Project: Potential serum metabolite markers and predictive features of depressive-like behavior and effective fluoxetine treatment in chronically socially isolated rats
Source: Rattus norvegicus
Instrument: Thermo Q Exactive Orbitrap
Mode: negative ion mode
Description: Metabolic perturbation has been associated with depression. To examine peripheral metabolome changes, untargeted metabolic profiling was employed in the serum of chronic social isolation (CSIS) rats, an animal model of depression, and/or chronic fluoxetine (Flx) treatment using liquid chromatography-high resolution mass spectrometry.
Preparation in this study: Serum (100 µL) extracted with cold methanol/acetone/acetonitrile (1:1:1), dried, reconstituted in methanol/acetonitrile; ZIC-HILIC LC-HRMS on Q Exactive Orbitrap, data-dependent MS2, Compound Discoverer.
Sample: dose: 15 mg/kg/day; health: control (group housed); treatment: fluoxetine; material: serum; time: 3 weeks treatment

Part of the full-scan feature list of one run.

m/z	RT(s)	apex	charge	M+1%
315.0832	361	1.4e5	-	-
332.0733	361	1.2e5	-	-
191.0205	361	1.2e5	1	10
305.0544	361	8.0e4	-	-
280.0784	361	6.4e4	-	-
747.5187	361	4.2e4	1	51
190.0729	361	4.0e4	-	-
544.2136	361	3.2e4	-	-
364.0521	361	1.9e4	-	-
236.0600	361	1.7e4	-	-
156.0062	361	1.6e4	-	-
135.0306	361	1.6e4	-	-
139.0161	361	9.8e3	-	-
301.0562	364	3.3e5	1	14
510.2301	364	1.9e5	1	22
398.1666	364	1.9e5	1	16
481.1824	364	1.0e5	-	-
594.2038	364	7.6e4	1	31
406.1523	364	6.5e4	-	-
89.0021	364	5.2e4	-	-
347.0983	364	5.0e4	-	-
412.1824	364	4.8e4	-	-
454.0443	364	4.5e4	-	-
110.0988	364	4.2e4	-	-
89.0158	364	2.8e4	-	-
173.0940	364	2.4e4	-	-
410.1660	364	2.3e4	-	-
199.0730	364	2.0e4	-	-
405.1562	364	1.9e4	-	-
181.0185	364	1.8e4	-	-
119.0264	364	1.7e4	-	-
389.1610	364	1.6e4	-	-
405.1840	364	1.5e4	-	-
359.1345	364	1.5e4	-	-
233.1548	364	1.2e4	-	-
217.9769	364	9.6e3	-	-
248.1504	368	5.3e5	1	12
147.0310	368	4.5e5	-	-
299.1571	368	4.2e5	1	6
328.1168	368	3.8e5	1	14
86.0001	368	2.6e5	-	-
280.0858	368	2.6e5	1	13
393.0367	368	2.3e5	1	12
129.0570	368	2.1e5	-	-
152.1091	368	2.0e5	1	8
447.1340	368	2.0e5	1	17
592.3045	368	1.7e5	1	24
115.0777	368	1.3e5	-	-
362.1529	368	9.2e4	-	-
468.1716	368	7.9e4	1	21
140.1093	368	7.6e4	-	-
179.1159	368	7.3e4	-	-
607.2694	368	6.4e4	1	24
527.1549	368	5.3e4	-	-
138.0320	368	5.1e4	-	-
194.1192	368	5.1e4	-	-
456.0415	368	4.8e4	-	-
390.1575	368	4.7e4	1	23
360.1277	368	4.7e4	-	-
93.0101	368	4.2e4	-	-
416.1232	368	4.0e4	-	-
254.1642	368	3.5e4	-	-
65.0341	368	3.4e4	-	-
392.0654	368	3.3e4	-	-
472.2031	368	3.2e4	-	-
134.0988	368	3.2e4	-	-
124.0416	368	3.2e4	-	-
61.9863	368	2.9e4	-	-
294.1556	368	2.9e4	-	-
136.0415	368	2.9e4	-	-
230.1400	368	2.8e4	-	-
158.0104	368	2.3e4	-	-
426.1614	368	2.2e4	-	-
433.0679	368	2.2e4	-	-
187.0983	368	2.2e4	-	-
593.2739	368	2.1e4	-	-
73.0365	368	2.1e4	-	-
382.1716	368	2.1e4	-	-
170.1196	368	1.7e4	-	-
346.1676	368	1.5e4	-	-
440.1768	368	1.5e4	-	-
458.0379	368	1.4e4	-	-
423.1294	368	1.4e4	-	-
420.1686	368	1.1e4	-	-
378.1591	368	1.1e4	-	-
168.0311	368	1.1e4	-	-
140.0113	368	1.1e4	-	-
286.0025	371	3.4e5	-	-
221.0670	371	3.2e5	1	11
246.9918	371	3.0e5	-	-
157.0263	371	1.1e5	-	-
71.0139	371	9.0e4	-	-
276.0545	371	7.4e4	-	-
377.1176	371	7.0e4	-	-
288.1088	371	6.9e4	-	-
285.0549	371	6.3e4	-	-
510.2523	371	5.4e4	-	-
450.1730	371	5.2e4	-	-
89.0473	371	5.0e4	-	-
514.2131	371	2.8e4	-	-
